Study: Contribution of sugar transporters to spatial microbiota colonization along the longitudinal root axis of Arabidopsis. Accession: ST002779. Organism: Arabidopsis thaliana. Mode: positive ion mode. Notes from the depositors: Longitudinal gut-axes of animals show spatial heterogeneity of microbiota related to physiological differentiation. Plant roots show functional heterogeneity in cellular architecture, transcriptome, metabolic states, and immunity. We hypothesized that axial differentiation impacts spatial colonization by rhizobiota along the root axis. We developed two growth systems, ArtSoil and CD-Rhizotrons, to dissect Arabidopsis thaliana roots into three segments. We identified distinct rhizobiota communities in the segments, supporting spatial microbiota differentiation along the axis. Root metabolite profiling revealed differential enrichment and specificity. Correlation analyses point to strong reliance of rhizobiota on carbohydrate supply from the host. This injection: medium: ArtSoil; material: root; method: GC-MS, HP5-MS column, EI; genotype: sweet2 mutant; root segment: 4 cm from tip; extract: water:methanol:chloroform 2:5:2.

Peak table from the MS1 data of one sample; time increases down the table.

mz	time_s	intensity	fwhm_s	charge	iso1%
125.0	1234	1.7e3	2	-	-
315.1	1234	1.3e3	2	-	-
157.0	1234	1.3e3	4	-	-
99.0	1234	1.1e3	4	-	-
84.1	1235	3.5e3	2	-	-
143.0	1235	3.0e3	2	-	-
97.0	1235	3.0e3	3	-	-
166.0	1235	2.3e3	1	-	-
297.2	1235	2.0e3	2	1	26
169.0	1235	1.8e3	2	-	-
82.0	1235	1.6e3	2	-	-
95.0	1235	1.5e3	2	-	-
72.0	1235	1.3e3	3	-	-
121.0	1235	1.2e3	3	-	-
141.9	1235	1.0e3	2	-	-
67.0	1235	1.7e3	2	-	-
111.0	1235	1.6e3	2	-	-
116.0	1235	1.6e3	2	-	-
271.1	1235	1.6e3	2	-	-
86.9	1235	1.4e3	4	-	-
161.0	1235	1.3e3	2	-	-
101.0	1235	1.3e3	3	-	-
117.0	1235	4.1e3	2	1	16
243.0	1235	1.2e3	3	-	-
155.0	1237	1.1e3	2	-	-
129.0	1239	2.5e3	3	-	-
218.0	1240	2.4e3	3	-	-
169.0	1240	1.9e3	2	-	-
206.0	1240	1.7e3	3	-	-
305.0	1240	1.1e3	2	-	-
217.1	1240	8.4e3	2	-	-
205.1	1240	3.8e3	2	-	-
219.0	1240	1.7e3	2	1	22
189.0	1240	1.5e3	3	-	-
319.1	1240	1.3e3	2	-	-
130.0	1240	1.2e3	2	-	-
333.0	1240	1.1e3	3	-	-
245.0	1240	1.1e3	2	-	-
243.0	1240	1.5e3	2	-	-
333.1	1240	1.3e3	2	-	-
271.1	1240	2.2e3	2	1	31
494.2	1240	1.7e3	2	1	44
361.2	1243	3.2e3	2	1	37
132.0	1243	2.6e3	2	-	-
425.3	1243	2.0e3	1	1	40
156.0	1244	1.0e3	12	-	-
205.0	1244	2.9e3	3	-	-
504.1	1244	6.5e3	2	-	-
267.0	1244	6.5e3	2	1	28
327.0	1244	5.1e3	2	1	30
343.0	1244	2.9e3	2	-	-
370.1	1244	2.5e3	2	-	-
145.0	1244	2.0e3	3	-	-
269.0	1244	2.0e3	3	-	-
417.0	1244	1.6e3	2	1	27
371.1	1244	1.4e3	2	-	-
87.0	1244	1.2e3	7	-	-
369.1	1244	5.4e3	2	-	-
505.1	1244	4.1e3	2	1	46
415.0	1244	4.0e3	2	1	42
401.0	1244	3.4e3	2	-	-
265.0	1244	3.3e3	2	-	-
279.0	1244	2.1e3	2	-	-
339.0	1244	2.0e3	2	1	34
402.0	1244	1.5e3	2	-	-
489.1	1244	1.3e3	2	1	47
413.0	1244	1.2e3	1	1	35
460.9	1244	1.2e3	2	1	47
324.9	1245	2.7e3	2	1	32
398.9	1245	1.7e3	2	-	-
402.9	1245	1.3e3	2	1	41
475.0	1245	1.3e3	2	-	-
258.1	1245	1.0e3	2	-	-
284.0	1251	1.1e3	2	-	-
204.1	1251	4.4e3	2	-	-
361.1	1251	3.3e3	2	1	32
96.9	1252	1.8e3	13	-	-
314.9	1256	1.2e3	2	-	-
169.0	1256	1.9e3	2	-	-
196.0	1256	1.5e3	2	-	-
243.0	1256	1.5e3	1	1	27
271.0	1256	1.5e3	2	1	20
361.2	1256	4.5e3	1	1	33
155.9	1259	1.4e3	7	-	-
451.1	1259	2.1e3	2	1	38
389.0	1259	1.2e3	2	-	-
361.1	1261	1.6e3	2	-	-
204.1	1263	4.0e3	2	-	-
169.0	1263	1.2e3	3	-	-
315.0	1263	1.2e3	3	-	-
197.0	1263	1.9e3	2	-	-
299.0	1263	1.4e3	2	1	32
295.0	1266	1.2e3	2	-	-
221.0	1266	2.8e3	3	-	-
113.1	1267	2.2e3	2	-	-
117.0	1267	5.4e3	2	-	-
213.1	1267	5.1e3	2	1	15
83.1	1267	5.0e3	2	-	-
71.1	1267	4.6e3	2	-	-
70.1	1267	3.2e3	2	-	-
